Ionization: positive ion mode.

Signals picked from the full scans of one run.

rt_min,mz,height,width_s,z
16.31,451.797,1.2e1,2,-
16.31,142.105,6.6e0,4,-
16.32,660.650,2.3e1,5,-
16.32,569.593,1.7e1,5,-
16.32,715.205,1.3e1,6,-
16.32,105.960,1.3e1,3,-
16.33,536.530,3.0e1,9,-
16.33,674.673,1.3e1,5,-
16.33,509.494,1.1e1,6,-
16.34,606.600,3.3e1,7,-
16.34,650.643,2.8e1,5,-
16.34,223.997,2.7e1,8,-
16.34,182.195,2.4e1,4,-
16.34,692.676,2.1e1,7,-
16.34,602.572,1.8e1,4,-
16.35,406.331,2.2e1,8,-
16.35,157.090,1.4e1,3,-
16.35,138.981,1.3e1,5,-
16.36,592.587,3.5e1,4,-
16.36,590.562,3.1e1,10,-
16.36,550.531,2.9e1,11,-
16.36,568.587,2.8e1,5,-
16.36,525.531,1.7e1,4,-
16.36,707.474,8.1e0,5,-
16.37,647.667,1.1e1,3,-
16.38,618.597,2.5e1,3,-
16.38,229.146,1.4e1,3,-
16.38,565.542,1.4e1,4,-
16.38,113.970,9.1e0,5,-
16.39,103.960,2.9e1,19,-
16.39,624.652,2.0e1,6,-
16.39,574.533,1.7e1,9,-
16.39,593.594,1.5e1,6,-
16.39,690.695,1.4e1,5,-
16.39,149.025,1.2e1,13,-
16.40,608.630,3.1e1,4,-
16.40,494.823,2.0e1,5,-
16.40,561.529,1.0e1,3,-
16.40,589.577,7.1e0,5,-
16.41,560.518,2.2e1,4,-
16.41,588.550,2.1e1,3,-
16.41,110.023,1.7e1,5,-
16.41,413.272,1.9e1,3,-
16.41,679.681,1.4e1,3,-
16.41,612.656,9.3e0,5,-
16.42,562.534,2.4e1,10,-
16.42,644.620,2.0e1,3,-
16.42,399.319,1.5e1,4,-
16.42,336.327,1.3e1,4,-
16.42,492.457,1.1e1,4,-
16.42,113.015,1.0e1,8,-
16.42,527.549,9.1e0,6,-
16.43,551.532,1.4e1,4,-
16.43,112.517,1.3e1,4,-
16.43,531.485,1.1e1,7,-
16.43,102.075,1.1e1,6,-
16.44,141.000,3.3e1,9,-
16.44,510.505,1.9e1,6,-
16.44,518.481,1.0e1,4,-
16.44,559.504,9.1e0,3,-
16.44,671.617,6.1e0,4,-
16.45,648.641,2.3e1,3,-
16.45,609.646,1.3e1,4,-
16.45,927.267,8.1e0,6,-
16.46,626.207,1.8e1,3,-
16.46,635.632,1.3e1,8,-
16.46,284.290,8.1e0,5,-
16.46,693.692,5.1e0,3,-
16.46,618.590,2.5e1,5,-
16.46,520.502,1.8e1,5,-
16.46,484.519,1.3e1,4,-
16.46,505.456,8.1e0,4,-
16.47,576.551,2.8e1,8,-
16.47,552.551,2.6e1,14,-
16.47,616.591,2.1e1,16,-
16.47,588.559,1.9e1,5,-
16.47,548.519,1.7e1,5,-
16.47,586.541,1.3e1,4,-
16.47,692.698,1.1e1,5,-
16.47,533.489,1.0e1,4,-
16.47,686.687,9.1e0,4,-
16.48,622.634,2.8e1,10,-
16.48,617.564,1.2e1,6,-
16.48,124.090,1.0e1,7,-
16.49,565.538,1.8e1,4,-
16.49,443.346,1.6e1,4,-
16.49,105.960,1.3e1,6,-
16.49,680.703,1.2e1,4,-
16.50,582.595,2.9e1,9,-
16.50,632.612,2.9e1,8,-
16.50,574.554,1.3e1,5,-
16.50,705.506,1.0e1,3,-
16.51,620.609,3.0e1,6,-
16.51,580.585,2.5e1,6,-
16.51,182.193,2.5e1,14,-
16.51,607.600,1.9e1,8,-
16.51,663.655,8.1e0,5,-
16.51,590.587,2.1e1,6,-
16.51,534.503,1.7e1,7,-
16.51,609.630,1.7e1,6,-
